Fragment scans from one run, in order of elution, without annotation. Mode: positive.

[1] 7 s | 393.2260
| m/z | rel. int. |
|---|---|
| 149.0147 | 93 |
| 195.0254 | 14 |
| 216.9371 | 25 |
| 244.9176 | 13 |
| 271.9242 | 31 |
| 272.9324 | 24 |
| 302.1660 | 12 |
| 332.9394 | 21 |
| 374.9136 | 50 |
| 376.2400 | 100 |

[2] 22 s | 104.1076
| m/z | rel. int. |
|---|---|
| 58.0641 | 74 |
| 59.0714 | 7 |
| 60.0802 | 100 |

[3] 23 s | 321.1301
| m/z | rel. int. |
|---|---|
| 112.8969 | 44 |
| 114.8939 | 21 |
| 138.9397 | 17 |
| 140.9352 | 7 |
| 188.8240 | 7 |
| 220.9440 | 7 |
| 222.9453 | 6 |
| 246.7843 | 16 |
| 262.7613 | 5 |
| 321.1312 | 100 |

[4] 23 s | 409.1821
| m/z | rel. int. |
|---|---|
| 112.8958 | 28 |
| 114.8931 | 54 |
| 136.9400 | 19 |
| 210.8723 | 7 |
| 212.8699 | 26 |
| 212.9706 | 7 |
| 234.9178 | 12 |
| 308.8483 | 13 |
| 310.8470 | 100 |
| 409.1820 | 62 |

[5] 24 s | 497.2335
| m/z | rel. int. |
|---|---|
| 136.9402 | 99 |
| 218.9428 | 70 |
| 234.9177 | 48 |
| 300.9431 | 34 |
| 316.9197 | 92 |
| 332.8961 | 19 |
| 398.9228 | 45 |
| 414.8958 | 11 |
| 497.2355 | 100 |

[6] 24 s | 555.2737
| m/z | rel. int. |
|---|---|
| 112.8970 | 12 |
| 136.9405 | 3 |
| 260.7598 | 7 |
| 284.8055 | 6 |
| 292.8700 | 16 |
| 308.8487 | 4 |
| 358.7384 | 9 |
| 456.7142 | 5 |
| 456.8737 | 3 |
| 555.2775 | 100 |

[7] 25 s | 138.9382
| m/z | rel. int. |
|---|---|
| 61.0122 | 6 |
| 63.9994 | 19 |
| 79.0224 | 57 |
| 94.9300 | 9 |
| 138.9389 | 100 |

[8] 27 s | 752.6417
| m/z | rel. int. |
|---|---|
| 112.8941 | 22 |
| 178.8681 | 18 |
| 425.1376 | 100 |
| 426.1448 | 14 |
| 428.1291 | 28 |
| 458.7146 | 44 |
| 556.6827 | 32 |
| 654.6353 | 17 |
| 692.6129 | 36 |
| 722.6055 | 9 |

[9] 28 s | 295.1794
| m/z | rel. int. |
|---|---|
| 94.9291 | 14 |
| 112.8967 | 26 |
| 114.8941 | 100 |
| 116.9657 | 54 |
| 134.9850 | 16 |
| 136.9400 | 69 |
| 195.0369 | 63 |
| 237.0804 | 79 |
| 277.2158 | 14 |
| 295.1774 | 66 |

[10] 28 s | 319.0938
| m/z | rel. int. |
|---|---|
| 94.9297 | 5 |
| 112.8966 | 2 |
| 136.9403 | 16 |
| 138.9384 | 17 |
| 218.9443 | 6 |
| 220.9432 | 11 |
| 234.9162 | 4 |
| 236.9159 | 3 |
| 274.9059 | 3 |
| 319.0943 | 100 |

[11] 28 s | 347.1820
| m/z | rel. int. |
|---|---|
| 112.8941 | 2 |
| 114.8943 | 3 |
| 120.9651 | 6 |
| 166.9467 | 6 |
| 182.9619 | 1 |
| 249.0265 | 4 |
| 249.0375 | 1 |
| 249.0880 | 3 |
| 287.0735 | 6 |
| 347.1836 | 100 |

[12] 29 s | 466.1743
| m/z | rel. int. |
|---|---|
| 337.0158 | 20 |
| 337.0294 | 6 |
| 337.0486 | 7 |
| 393.0810 | 100 |
| 406.0841 | 9 |
| 449.1522 | 49 |
| 466.1745 | 14 |

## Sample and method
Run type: pooled QC
Method: positive ion mode
Data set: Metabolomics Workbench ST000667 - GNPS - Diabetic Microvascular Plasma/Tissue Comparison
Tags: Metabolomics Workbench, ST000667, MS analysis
